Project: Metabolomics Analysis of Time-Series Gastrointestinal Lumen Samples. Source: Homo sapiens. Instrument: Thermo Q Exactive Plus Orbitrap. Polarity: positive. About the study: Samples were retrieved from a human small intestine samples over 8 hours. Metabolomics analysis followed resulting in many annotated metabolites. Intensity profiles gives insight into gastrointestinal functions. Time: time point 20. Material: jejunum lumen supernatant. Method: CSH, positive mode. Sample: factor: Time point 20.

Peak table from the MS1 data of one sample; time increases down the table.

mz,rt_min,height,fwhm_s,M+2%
186.222,7.28,1.6e5,20,-
698.258,7.29,2.4e5,4,42
156.139,7.29,8.7e4,3,-
159.027,7.30,1.6e5,25,-
385.381,7.30,1.3e5,2,-
234.116,7.30,9.2e4,5,-
312.255,7.30,9.2e4,4,-
170.118,7.30,9.0e4,2,-
436.329,7.31,1.6e5,4,-
868.688,7.31,1.3e5,4,-
605.514,7.31,1.1e5,3,-
260.095,7.31,9.2e4,6,-
218.152,7.31,1.2e5,5,-
214.113,7.33,1.8e5,5,-
236.169,7.34,1.6e5,10,-
593.600,7.34,4.1e5,5,-
198.197,7.34,1.4e5,5,-
631.529,7.34,1.0e5,3,-
671.525,7.35,4.2e5,5,-
529.464,7.35,3.5e5,4,-
666.570,7.35,3.1e5,5,-
615.582,7.35,2.7e5,4,-
694.601,7.35,2.6e5,4,-
638.659,7.35,2.5e5,3,-
680.705,7.35,2.3e5,4,-
694.721,7.35,1.6e5,4,-
195.187,7.35,1.5e5,2,-
618.583,7.35,1.4e5,2,-
602.862,7.35,1.4e5,4,-
692.837,7.35,1.3e5,2,-
321.261,7.35,1.2e5,2,-
278.249,7.35,9.2e4,11,-
473.401,7.35,9.0e4,3,-
401.375,7.35,8.9e4,18,-
142.004,7.36,3.8e5,13,-
227.956,7.36,8.7e4,9,-
215.106,7.37,1.1e5,8,-
424.898,7.38,2.4e5,162,-
196.161,7.39,1.9e5,35,-
688.624,7.39,1.7e5,3,-
214.064,7.39,1.5e5,4,-
214.110,7.40,3.3e5,15,-
214.068,7.40,2.5e5,17,-
214.116,7.40,1.9e5,10,-
124.087,7.40,1.0e5,4,-
449.156,7.40,9.2e4,4,-
210.059,7.41,1.3e5,2,-
143.155,7.41,8.8e4,6,-
304.262,7.41,1.2e5,23,-
158.035,7.41,1.1e5,17,-
690.605,7.42,1.0e5,2,-
218.152,7.43,9.9e4,2,-
667.530,7.43,2.8e5,4,-
369.352,7.43,1.5e5,5,-
630.582,7.44,1.4e5,4,-
354.896,7.44,1.3e5,8,-
195.187,7.44,1.1e5,5,-
339.346,7.44,1.1e5,5,-
292.227,7.45,9.6e4,5,-
431.240,7.45,9.1e4,3,-
532.860,7.47,9.6e4,4,-
381.300,7.48,1.1e5,4,-
197.168,7.49,1.3e5,39,-
341.318,7.50,1.6e5,8,-
334.237,7.50,1.6e5,13,-
140.069,7.50,1.4e5,8,-
734.826,7.50,8.9e4,5,-
198.178,7.50,3.1e5,13,-
352.247,7.51,1.2e5,7,-
260.152,7.51,8.8e4,5,-
264.930,7.52,9.4e4,16,-
142.004,7.53,3.6e5,4,-
745.598,7.53,1.4e5,5,-
214.121,7.53,1.2e5,3,-
180.103,7.53,1.1e5,4,-
214.075,7.54,5.6e5,95,-
200.193,7.54,1.8e5,23,-
198.236,7.54,1.1e5,4,-
718.855,7.54,9.8e4,5,-
850.679,7.55,2.1e5,5,-
164.137,7.55,1.2e5,6,-
456.858,7.55,1.1e5,10,-
196.160,7.56,1.7e5,59,-
142.004,7.57,4.2e5,4,-
851.681,7.57,1.4e5,5,-
220.169,7.57,9.7e4,10,-
214.113,7.58,2.0e5,20,-
291.244,7.58,1.4e5,9,-
140.998,7.58,1.0e5,5,-
686.543,7.58,9.9e4,4,-
200.953,7.58,8.9e4,7,-
218.085,7.59,1.5e5,2,-
216.081,7.59,1.2e5,4,-
161.008,7.59,9.8e4,4,-
214.144,7.59,3.9e5,6,-
680.585,7.59,1.7e5,4,-
469.331,7.59,1.2e5,3,-
566.891,7.59,9.9e4,3,-
708.616,7.59,8.8e4,4,-
832.245,7.60,3.5e5,4,-
833.245,7.60,2.9e5,5,53
685.541,7.60,2.0e5,5,-
214.036,7.61,5.3e5,14,-
692.838,7.62,1.4e5,7,-
576.537,7.62,1.1e5,4,-
635.504,7.62,2.5e5,5,-
614.574,7.62,1.6e5,4,-
214.065,7.63,1.6e5,2,-
158.020,7.63,1.1e5,5,-
214.120,7.63,1.0e5,5,-
1009.809,7.64,1.4e5,3,-
712.838,7.65,9.0e4,8,-
160.032,7.66,1.0e5,4,-
196.122,7.66,9.7e4,10,-
196.181,7.67,1.9e5,15,-
602.862,7.67,1.4e5,6,-
128.954,7.68,1.0e5,6,-
645.546,7.68,2.7e5,5,-
343.333,7.68,2.4e5,229,-
178.123,7.68,1.2e5,5,-
196.220,7.68,1.1e5,4,-
732.650,7.69,1.1e5,3,-
268.228,7.69,9.2e4,8,-
142.004,7.70,3.6e5,6,-
702.640,7.70,1.3e5,5,-
534.875,7.71,2.3e5,98,-
158.064,7.71,9.6e4,6,-
213.229,7.72,2.2e5,5,-
214.958,7.72,2.2e5,11,-
214.120,7.72,1.0e5,9,-
312.255,7.72,9.0e4,4,-
228.234,7.72,1.0e5,4,-
360.325,7.72,8.9e4,26,-
138.128,7.73,1.4e5,10,-
648.632,7.73,1.2e5,3,-
122.097,7.73,1.2e5,7,-
214.143,7.74,2.6e5,3,-
142.004,7.75,3.8e5,9,-
670.614,7.75,2.2e5,6,-
198.178,7.78,3.4e5,14,-
209.202,7.78,1.3e5,8,-
432.241,7.78,9.5e4,11,-
589.519,7.78,9.3e4,4,-
955.761,7.78,9.2e4,4,-
274.275,7.78,3.5e5,343,-
622.616,7.78,2.2e5,5,-
159.027,7.78,1.8e5,7,-
436.329,7.78,1.7e5,44,-
281.268,7.78,1.3e5,4,-
644.598,7.79,4.7e5,5,-
200.953,7.80,9.2e4,11,-
158.020,7.81,1.1e5,7,-
431.240,7.81,8.9e4,31,-
698.647,7.82,2.4e5,5,-
636.486,7.82,2.2e5,5,-
241.223,7.82,9.1e4,7,-
199.184,7.82,8.9e4,9,-
684.632,7.83,2.5e5,5,-
230.141,7.83,9.3e4,10,-
213.192,7.84,9.3e4,4,-
635.483,7.85,4.3e5,6,-
1009.788,7.85,2.0e5,5,-
656.585,7.85,1.6e5,5,-
679.566,7.85,1.5e5,4,-
397.380,7.85,1.5e5,4,-
661.541,7.85,1.2e5,4,-
641.564,7.85,1.2e5,6,-
224.202,7.85,2.1e5,107,-
685.634,7.85,1.4e5,5,-
140.998,7.85,9.5e4,13,-
310.239,7.85,9.4e4,6,-
671.618,7.85,8.8e4,2,-
214.110,7.87,2.8e5,21,-
214.068,7.87,1.8e5,5,-
772.277,7.87,1.4e5,4,-
232.115,7.87,9.5e4,7,-
196.181,7.88,1.7e5,10,-
196.162,7.89,1.5e5,32,-
125.987,7.89,1.1e5,4,-
156.139,7.89,1.0e5,9,-
773.278,7.90,1.0e5,4,-
217.099,7.90,9.3e4,4,-
142.004,7.91,3.6e5,3,-
167.155,7.91,1.7e5,9,-
198.178,7.92,2.4e5,2,-
214.061,7.93,1.2e5,4,-
196.220,7.93,1.0e5,16,-
140.998,7.94,1.0e5,5,-
214.113,7.95,2.3e5,19,-
769.454,7.95,2.0e5,4,-
478.846,7.95,1.5e5,3,-
239.150,7.95,9.1e4,29,-
214.053,7.96,1.1e5,6,-
214.953,7.96,1.1e5,2,-
157.084,7.96,1.1e5,1,-
230.141,7.97,9.6e4,3,-
214.065,7.98,1.9e5,7,-
152.144,7.98,9.6e4,3,-
142.004,7.98,3.6e5,4,-
140.998,7.98,1.2e5,9,-
196.120,7.98,1.2e5,7,-
198.135,7.98,9.8e4,5,-
220.052,8.00,1.5e5,34,-
180.103,8.00,1.2e5,2,-
624.631,8.00,1.2e5,2,-
431.919,8.00,1.1e5,4,-
434.018,8.00,1.1e5,4,-
217.099,8.00,8.8e4,10,-
646.614,8.02,1.4e5,3,-
284.911,8.02,1.4e5,3,-
716.655,8.03,1.3e5,3,-
661.541,8.03,9.7e4,2,-
397.381,8.04,1.5e5,2,-
198.197,8.04,1.3e5,4,-
142.160,8.04,1.3e5,6,-
592.834,8.04,1.1e5,5,-
644.851,8.04,1.1e5,2,-
142.004,8.05,4.2e5,6,-
626.351,8.05,1.4e5,6,-
252.233,8.05,1.0e5,7,-
548.830,8.06,9.7e4,6,-
690.640,8.07,1.0e5,3,-
268.228,8.07,1.0e5,5,-
232.115,8.07,9.0e4,8,-
304.262,8.07,1.6e5,10,-
360.325,8.07,1.0e5,10,-
227.956,8.07,9.5e4,6,-
415.213,8.07,8.9e4,6,-
658.614,8.08,2.5e5,5,-
636.632,8.08,1.4e5,4,-
462.875,8.08,9.7e4,6,-
196.221,8.10,1.2e5,27,-
301.149,8.10,9.3e4,6,-
230.141,8.10,9.1e4,10,-
659.617,8.11,1.4e5,4,-
744.854,8.11,1.3e5,5,-
381.300,8.11,1.2e5,3,-
181.171,8.11,1.1e5,7,-
350.232,8.11,9.8e4,4,-
214.144,8.11,4.1e5,4,-
198.178,8.12,3.0e5,34,-
228.197,8.12,9.5e4,9,-
260.152,8.12,8.8e4,5,-
906.263,8.13,2.2e5,4,64
214.061,8.13,1.1e5,10,-
414.870,8.14,1.2e5,5,-
339.346,8.14,9.6e4,5,-
200.953,8.14,8.7e4,10,-
138.092,8.15,1.0e5,2,-
672.595,8.16,1.4e5,4,-
157.084,8.16,9.5e4,9,-
649.520,8.16,3.2e5,5,-
369.353,8.16,2.0e5,5,-
644.564,8.16,1.7e5,4,-
714.642,8.16,1.2e5,2,-
173.079,8.17,2.6e5,100,-
431.240,8.17,1.0e5,2,-
278.249,8.17,9.0e4,13,-
257.169,8.17,8.8e4,9,-
214.068,8.19,2.0e5,17,-
878.709,8.19,1.4e5,5,-
159.027,8.20,1.7e5,21,-
140.069,8.20,1.6e5,2,-
214.116,8.20,1.6e5,8,-
196.157,8.20,8.7e4,10,-
142.004,8.22,3.7e5,11,-
214.071,8.22,3.6e5,19,-
172.134,8.23,1.3e5,2,-
264.930,8.23,1.1e5,2,-
210.059,8.24,1.5e5,5,-
198.197,8.24,1.2e5,3,-
159.027,8.25,1.3e5,3,-
214.110,8.26,3.2e5,10,-
180.103,8.26,1.3e5,2,-
663.535,8.26,1.0e5,5,-
448.352,8.26,9.2e4,6,-
214.065,8.27,1.4e5,10,-
197.168,8.27,1.1e5,20,-
140.998,8.27,1.0e5,13,-
647.561,8.28,4.2e5,5,-
600.847,8.28,1.1e5,3,-
718.855,8.28,9.0e4,15,-
232.115,8.29,1.0e5,8,-
158.065,8.29,9.2e4,2,-
142.004,8.29,3.5e5,6,-
243.943,8.31,1.3e5,6,-
196.119,8.31,9.7e4,3,-
241.223,8.31,8.9e4,6,-
284.911,8.32,1.7e5,2,-
422.328,8.32,1.3e5,5,-
416.375,8.32,1.1e5,5,-
227.956,8.32,9.5e4,3,-
214.060,8.32,1.8e5,5,-
214.117,8.32,9.9e4,3,-
214.123,8.32,8.7e4,3,-
546.833,8.34,1.1e5,4,-
158.020,8.35,1.2e5,2,-
802.814,8.35,9.0e4,5,-
138.128,8.35,1.8e5,7,-
158.035,8.35,1.2e5,39,-
214.144,8.36,4.4e5,3,-
215.106,8.36,1.1e5,10,-
489.894,8.37,9.7e4,3,-
138.092,8.38,1.1e5,2,-
214.151,8.38,4.9e5,5,-
385.381,8.39,1.2e5,6,-
617.551,8.39,9.8e4,3,-
228.234,8.39,9.1e4,2,-
352.247,8.40,1.6e5,5,-
672.630,8.41,2.9e5,5,-
650.647,8.41,1.6e5,5,-
214.117,8.42,1.3e5,23,-
140.998,8.42,1.1e5,4,-
534.454,8.42,9.0e4,15,-
214.145,8.43,4.3e5,4,-
734.826,8.43,1.0e5,3,-
663.456,8.43,8.9e4,2,-
846.296,8.44,1.3e5,3,-
239.150,8.44,9.2e4,24,-
378.299,8.44,1.4e5,7,-
321.261,8.44,1.3e5,5,-
241.223,8.44,1.0e5,9,-
684.616,8.44,9.5e4,2,-
125.108,8.45,5.3e5,49,-
210.059,8.45,1.7e5,3,-
161.008,8.45,8.8e4,9,-
214.065,8.47,1.8e5,5,-
140.998,8.47,9.7e4,8,-
196.181,8.48,1.8e5,15,-
689.572,8.48,1.7e5,4,-
304.262,8.48,1.6e5,10,-
232.115,8.48,8.7e4,19,-
252.047,8.48,2.6e5,104,-
913.750,8.48,1.4e5,4,-
160.015,8.48,1.1e5,4,-
760.826,8.48,9.1e4,6,-
142.004,8.49,3.6e5,7,-
151.097,8.49,1.9e5,51,-
218.152,8.49,1.2e5,4,-
319.245,8.49,1.1e5,5,-
276.200,8.49,9.3e4,6,-
214.110,8.50,2.9e5,25,-
198.197,8.51,1.3e5,7,-
187.127,8.51,9.0e4,5,-
885.719,8.52,1.2e5,5,-
142.160,8.53,1.4e5,5,-
197.168,8.53,1.1e5,9,-
170.118,8.53,1.1e5,3,-
492.886,8.53,8.9e4,6,-
198.177,8.54,3.1e5,4,-
626.351,8.54,1.3e5,3,-
217.099,8.54,1.0e5,2,-
478.846,8.54,1.5e5,8,-
140.127,8.54,9.7e4,2,-
183.195,8.55,1.2e5,2,-
602.862,8.56,1.4e5,9,-
180.160,8.57,1.2e5,4,-
198.134,8.57,9.0e4,7,-
981.282,8.59,1.5e5,3,33
198.197,8.60,1.2e5,3,-
220.168,8.60,9.1e4,5,-
980.282,8.60,1.4e5,4,-
214.064,8.62,1.8e5,4,-
257.169,8.62,9.6e4,10,-
196.160,8.63,1.6e5,30,-
164.137,8.63,9.3e4,5,-
225.197,8.63,2.1e5,44,-
214.068,8.63,1.8e5,12,-
805.553,8.63,1.5e5,3,-
128.954,8.63,1.2e5,5,-
415.214,8.63,1.1e5,2,-
674.644,8.63,1.0e5,2,-
142.004,8.64,3.7e5,7,-
198.179,8.64,2.2e5,5,-
239.150,8.64,1.0e5,2,-
196.222,8.64,9.4e4,4,-
283.284,8.64,8.9e4,15,-
228.197,8.66,1.1e5,4,-
431.240,8.66,1.1e5,2,-
626.351,8.66,1.6e5,3,-
140.998,8.66,1.0e5,7,-
718.855,8.67,1.1e5,2,-
466.887,8.68,2.4e5,20,-
214.113,8.69,2.1e5,14,-
214.064,8.69,1.8e5,5,-
718.670,8.69,9.2e4,5,-
140.069,8.70,1.1e5,3,-
430.245,8.70,4.1e5,105,-
436.329,8.70,1.8e5,21,-
422.328,8.70,1.2e5,5,-
319.245,8.70,9.6e4,2,-
167.035,8.70,9.2e4,2,-
197.168,8.71,1.1e5,8,-
228.234,8.71,9.6e4,21,-
196.183,8.73,1.6e5,2,-
142.004,8.74,4.0e5,6,-
342.870,8.74,9.7e4,5,-
180.103,8.75,1.3e5,6,-
197.168,8.75,1.2e5,10,-
220.169,8.75,9.0e4,8,-
